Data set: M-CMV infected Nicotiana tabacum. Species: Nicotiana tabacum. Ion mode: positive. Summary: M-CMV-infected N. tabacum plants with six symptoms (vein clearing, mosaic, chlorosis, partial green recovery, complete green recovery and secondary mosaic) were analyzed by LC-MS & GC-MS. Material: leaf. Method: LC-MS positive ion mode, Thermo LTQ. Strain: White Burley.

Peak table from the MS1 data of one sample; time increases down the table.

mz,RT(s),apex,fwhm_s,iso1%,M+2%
291.2,271,1.0e5,2,28,-
347.3,271,9.1e4,2,-,-
403.3,272,1.2e5,2,32,-
293.3,272,9.2e4,2,29,-
372.4,273,1.5e5,2,-,-
374.2,273,1.3e5,2,18,-
470.2,274,1.3e6,2,26,5
475.3,274,4.2e5,2,27,11
394.2,275,5.8e5,2,26,5
399.3,275,2.3e5,2,26,7
805.3,276,1.2e5,2,43,18
433.5,277,2.8e5,2,-,-
96.1,277,1.1e6,5,-,-
232.2,277,1.4e5,3,17,-
226.0,277,1.0e7,2,27,5
209.2,277,1.1e6,2,-,-
231.2,277,4.6e5,2,-,-
208.3,277,4.1e5,2,-,-
434.1,277,4.1e5,2,-,-
210.2,277,3.1e5,2,21,-
490.2,278,3.9e5,2,22,7
390.2,279,9.2e4,2,-,-
495.3,279,8.5e4,2,22,-
502.2,280,1.6e5,4,33,-
507.5,280,8.4e4,2,36,9
332.1,280,2.8e5,2,34,8
502.1,280,1.6e5,3,33,-
256.1,280,8.9e4,2,27,-
331.1,281,4.4e5,2,-,-
314.3,281,2.0e5,2,-,-
268.2,281,1.3e5,2,-,-
336.3,281,1.3e5,2,-,-
315.2,281,1.1e5,2,-,-
95.6,284,3.8e5,8,-,-
223.0,284,1.0e5,2,-,-
502.2,285,2.7e5,2,23,-
507.5,285,2.2e5,2,34,-
96.0,286,1.0e6,16,-,-
216.0,286,7.4e5,2,12,4
805.4,286,4.0e5,2,48,14
199.0,286,3.1e5,2,18,-
93.0,286,1.4e5,178,-,-
827.5,286,1.2e5,2,55,16
221.2,286,1.3e5,2,17,-
274.4,288,2.3e6,2,19,2
318.4,288,8.3e5,2,22,-
362.5,289,1.3e5,2,24,-
288.4,289,1.0e5,4,-,-
346.1,290,5.5e6,2,14,3
679.0,290,1.3e6,2,31,5
351.3,290,1.2e6,2,18,3
674.0,290,1.0e6,1,5,-
158.1,290,2.5e5,2,-,-
213.2,290,1.7e5,2,-,-
311.2,290,1.3e5,2,20,-
293.2,290,1.3e5,2,33,-
657.0,290,1.1e5,3,-,-
214.2,290,1.0e5,2,-,-
244.2,291,5.2e5,2,23,4
230.3,291,3.1e5,2,18,-
266.2,291,1.7e5,2,25,12
240.2,291,8.1e4,2,25,-
186.2,292,7.7e5,2,17,-
288.4,292,7.2e5,2,20,-
228.3,293,2.9e5,2,16,-
282.3,293,1.7e5,2,21,-
244.3,294,1.1e5,2,-,-
95.5,295,3.1e5,7,-,-
345.4,295,1.1e5,2,-,-
287.3,295,1.0e5,2,-,-
288.4,296,1.3e6,2,19,4
393.4,296,2.2e5,3,24,19
291.3,297,4.1e5,2,24,-
244.3,297,1.3e5,2,-,-
348.1,297,2.1e6,2,20,3
404.1,297,1.1e6,2,24,5
353.4,297,6.8e5,2,24,-
683.0,297,2.5e5,2,44,13
409.3,297,2.1e5,2,24,10
213.1,297,1.0e5,2,22,-
677.9,297,8.5e4,2,44,-
313.3,297,8.4e4,2,-,-
388.2,297,8.4e4,4,-,-
387.9,298,1.5e5,3,31,-
225.3,298,1.3e5,2,26,-
371.3,298,1.1e5,2,-,-
304.2,298,1.0e5,30,-,-
277.3,298,2.6e5,2,27,-
368.2,298,1.9e5,2,23,18
373.3,298,8.7e4,2,35,-
346.4,299,2.4e5,2,36,-
302.5,299,4.5e5,1,26,-
502.2,300,1.3e5,2,18,-
507.4,300,8.7e4,2,38,-
316.5,301,1.0e6,2,-,-
340.3,301,8.9e4,3,36,-
361.4,302,1.0e5,4,36,-
272.4,302,9.2e4,3,21,-
317.4,303,3.4e5,3,-,-
318.4,303,2.3e5,2,17,-
